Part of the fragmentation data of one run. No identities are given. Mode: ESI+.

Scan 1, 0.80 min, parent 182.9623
**WEAK, ≤ 25 %** 105.003, 116.988, 144.983, 172.978
**STRONG, > 25 %** 134.999, 153.009, 162.994

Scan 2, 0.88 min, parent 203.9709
**WEAK, ≤ 25 %** 112.112, 119.987, 129.139, 136.000, 136.996, 155.007, 156.008, 163.995, 164.991, 175.976, 191.989, 192.986, 203.972
**STRONG, > 25 %** 137.997, 165.992, 193.987

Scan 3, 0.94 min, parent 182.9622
**WEAK, ≤ 25 %** 105.003, 116.988, 144.983, 172.978
**STRONG, > 25 %** 134.999, 153.009, 162.994

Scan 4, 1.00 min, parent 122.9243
**WEAK, ≤ 25 %** 78.063, 82.014, 97.052, 117.102
**STRONG, > 25 %** 100.024, 118.035

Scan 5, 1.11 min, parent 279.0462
**WEAK, ≤ 25 %** 101.008, 119.019, 131.019, 161.030, 177.024, 183.013, 185.030, 201.025, 203.040, 251.060, 261.045
**STRONG, > 25 %** 129.003, 143.019, 147.014, 155.019, 173.030, 189.024, 279.050

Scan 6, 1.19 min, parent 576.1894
**WEAK, ≤ 25 %** 85.028, 97.028, 127.039, 138.055, 171.042, 173.961, 233.983, 243.062, 263.060, 272.065, 277.000, 294.002, 324.088, 353.092
**STRONG, > 25 %** 116.047, 160.037, 275.992

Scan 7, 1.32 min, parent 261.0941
**WEAK, ≤ 25 %** 169.011, 171.027, 181.047, 187.021, 201.037
**STRONG, > 25 %** 229.032, 243.048, 261.094

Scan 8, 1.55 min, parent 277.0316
**WEAK, ≤ 25 %** 84.081, 114.055, 130.086, 147.014, 187.021, 213.123, 231.016, 241.032
**STRONG, > 25 %** 259.042

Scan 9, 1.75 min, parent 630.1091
**WEAK, ≤ 25 %** 157.966, 175.977, 183.982, 217.987, 227.972, 229.987, 235.997, 253.987, 259.996, 265.000
**STRONG, > 25 %** 199.977, 263.992, 306.003, 318.003, 348.050, 364.009, 394.056, 438.046

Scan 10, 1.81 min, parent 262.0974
**WEAK, ≤ 25 %** 86.097, 161.047, 182.051, 216.043, 244.051
**STRONG, > 25 %** 262.098

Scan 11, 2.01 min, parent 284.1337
**WEAK, ≤ 25 %** 70.066, 127.039, 136.075, 203.045, 219.019, 237.888, 239.148
**STRONG, > 25 %** 152.057

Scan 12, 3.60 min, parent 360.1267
**STRONG, > 25 %** 152.068, 198.074, 360.127

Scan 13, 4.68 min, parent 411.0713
**WEAK, ≤ 25 %** 98.975, 134.996, 146.997, 158.996, 161.012, 170.996, 177.007, 205.021, 223.032, 247.030, 281.054, 291.075
**STRONG, > 25 %** 116.986, 219.018, 237.028, 263.043, 289.031, 411.067

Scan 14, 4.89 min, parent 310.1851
**STRONG, > 25 %** 85.028, 105.070, 105.936, 120.081, 136.062, 203.053, 211.767, 264.123, 292.118

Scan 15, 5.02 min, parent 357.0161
**WEAK, ≤ 25 %** 84.960, 98.975, 116.986, 134.996, 143.001, 144.981, 149.012, 162.991, 173.012, 182.997, 240.969, 296.994
**STRONG, > 25 %** 161.012, 201.007, 264.968, 282.979, 300.989, 357.016

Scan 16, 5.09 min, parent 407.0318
**WEAK, ≤ 25 %** 119.019, 135.050, 187.045, 189.024, 201.061, 211.045, 229.056, 257.050, 283.029, 301.039, 371.009
**STRONG, > 25 %** 117.040, 145.035, 163.045, 185.066, 195.050, 213.061, 239.040

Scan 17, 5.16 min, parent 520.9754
**WEAK, ≤ 25 %** 84.960, 116.986, 124.991, 134.996, 162.991, 177.007, 179.023, 186.991, 328.949, 346.959
**STRONG, > 25 %** 143.002, 161.012, 205.002, 223.013, 248.992, 267.002, 404.998, 423.008

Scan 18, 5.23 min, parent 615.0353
**WEAK, ≤ 25 %** 84.960, 116.986, 124.991, 134.996, 162.991, 177.007, 179.023, 186.991, 317.017, 361.007
**STRONG, > 25 %** 143.002, 161.012, 205.002, 223.013, 248.992, 267.002, 404.998, 423.008

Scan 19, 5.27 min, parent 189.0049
**WEAK, ≤ 25 %** 87.008, 89.007, 107.018, 124.999, 133.017, 134.005, 143.010, 144.007, 144.997, 156.997, 158.996, 161.012, 162.991, 177.007
**STRONG, > 25 %** 98.012, 101.997, 111.002, 120.007

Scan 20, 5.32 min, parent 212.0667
**WEAK, ≤ 25 %** 89.007, 124.999, 153.013, 161.012, 180.000, 202.986
**STRONG, > 25 %** 98.012, 101.997, 111.002, 120.007, 134.005, 143.010, 144.007, 156.997, 158.996, 166.002, 177.007, 189.005

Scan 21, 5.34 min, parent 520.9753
**WEAK, ≤ 25 %** 84.960, 116.986, 134.996, 162.991, 177.007, 179.023, 186.991, 317.017, 328.948, 346.959, 423.008
**STRONG, > 25 %** 143.001, 161.012, 205.002, 223.013, 248.992, 267.002, 404.998

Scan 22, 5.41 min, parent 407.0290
**WEAK, ≤ 25 %** 117.040, 135.050, 159.050, 163.045, 187.045, 189.024, 201.061, 211.045, 229.056, 239.040, 257.050, 283.029, 301.040
**STRONG, > 25 %** 119.019, 145.035, 185.066, 195.050, 213.061

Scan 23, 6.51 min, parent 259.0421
**WEAK, ≤ 25 %** 96.957, 98.984, 106.941, 110.094, 168.942, 176.937, 176.974, 186.953, 221.192
**STRONG, > 25 %** 138.055, 154.969, 213.054, 259.042

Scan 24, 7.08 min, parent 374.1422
**STRONG, > 25 %** 166.084, 212.089, 374.142

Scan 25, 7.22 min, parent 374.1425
**STRONG, > 25 %** 166.084, 212.089, 374.143

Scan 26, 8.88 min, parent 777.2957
**WEAK, ≤ 25 %** 314.063, 317.089, 329.087, 346.092, 369.106, 376.066, 390.082, 422.108, 556.169, 589.202, 620.221, 745.269
**STRONG, > 25 %** 332.076, 347.100, 391.090, 423.116, 588.195, 777.295

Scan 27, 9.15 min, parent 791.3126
**WEAK, ≤ 25 %** 97.028, 314.063, 317.063, 343.103, 361.116, 376.067, 377.074, 383.122, 404.098, 570.180, 603.219, 634.237, 759.287
**STRONG, > 25 %** 332.076, 405.106, 437.134, 602.212, 791.310

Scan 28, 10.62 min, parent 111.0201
**WEAK, ≤ 25 %** 83.049, 87.004, 106.015
**STRONG, > 25 %** 88.004, 97.010

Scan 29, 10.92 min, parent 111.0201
**WEAK, ≤ 25 %** 87.004
**STRONG, > 25 %** 88.004, 97.010

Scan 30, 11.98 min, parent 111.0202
**WEAK, ≤ 25 %** 87.004, 93.070
**STRONG, > 25 %** 88.004, 97.010

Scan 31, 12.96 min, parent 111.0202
**WEAK, ≤ 25 %** 87.004, 93.070, 106.015
**STRONG, > 25 %** 88.004, 97.010

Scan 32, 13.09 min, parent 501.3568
**WEAK, ≤ 25 %** 83.086, 95.049, 105.070, 117.070, 119.086, 131.086, 133.101, 135.117, 159.117
**STRONG, > 25 %** 79.054, 81.070, 91.054, 93.070, 95.085, 107.085, 121.101, 149.133, 501.361

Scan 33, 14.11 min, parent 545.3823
**WEAK, ≤ 25 %** 81.034, 83.086, 91.054, 105.070, 109.101, 119.086, 121.101, 131.086, 133.101, 193.122, 267.159
**STRONG, > 25 %** 79.054, 81.070, 93.070, 95.086, 107.086, 527.374, 545.388

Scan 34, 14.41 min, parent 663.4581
**WEAK, ≤ 25 %** 81.070, 91.054, 251.046, 329.172
**STRONG, > 25 %** 327.078, 383.141, 439.202, 495.266, 551.328, 607.392

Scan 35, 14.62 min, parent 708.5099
**WEAK, ≤ 25 %** 112.997, 129.145, 251.050, 353.212, 395.684, 523.537, 545.572, 617.437
**STRONG, > 25 %** 327.078, 383.140, 439.203, 495.267, 551.330, 607.389, 663.453

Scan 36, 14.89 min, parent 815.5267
**WEAK, ≤ 25 %** 73.029, 81.070, 93.070, 97.028, 115.039, 166.211, 168.111, 517.615, 521.308, 535.289
**STRONG, > 25 %** 815.525

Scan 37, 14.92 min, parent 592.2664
**WEAK, ≤ 25 %** 433.241, 445.199, 459.213, 460.224, 461.234, 465.784, 473.230, 487.246, 488.251, 504.251, 505.214, 517.217, 532.243
**STRONG, > 25 %** 533.252, 592.265

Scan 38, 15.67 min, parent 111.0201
**WEAK, ≤ 25 %** 79.018, 83.049, 87.004, 106.015
**STRONG, > 25 %** 88.004, 97.009

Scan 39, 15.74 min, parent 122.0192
**WEAK, ≤ 25 %** 70.013, 78.997, 80.931, 97.028, 98.942, 99.003, 116.966
**STRONG, > 25 %** 79.018, 88.023, 97.008, 122.019

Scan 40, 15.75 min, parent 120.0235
**WEAK, ≤ 25 %** 78.931, 78.997, 96.941, 96.995, 102.013, 102.091, 103.054
**STRONG, > 25 %** 97.008, 120.024

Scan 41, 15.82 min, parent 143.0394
**WEAK, ≤ 25 %** 70.013, 78.997, 79.018, 88.023, 102.013
**STRONG, > 25 %** 97.008, 120.024

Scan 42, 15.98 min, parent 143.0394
**WEAK, ≤ 25 %** 78.997, 79.018, 88.023, 102.013, 125.023, 128.978, 137.971, 137.983
**STRONG, > 25 %** 97.008, 120.024

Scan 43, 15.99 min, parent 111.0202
**WEAK, ≤ 25 %** 70.942, 79.018, 83.049, 83.060, 87.004, 88.952, 93.070, 106.015
**STRONG, > 25 %** 88.004, 97.010

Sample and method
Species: Solanum lycopersicum
MS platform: Q Exactive
Run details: material: Seedling; extract: methanol-water (1:1); time: 3 days post planting; method: Scherzo column, positive ESI, Q Exactive
Study: Tomato Endophyte Positive Mode
Keywords: Tomato, Endophyte
Repository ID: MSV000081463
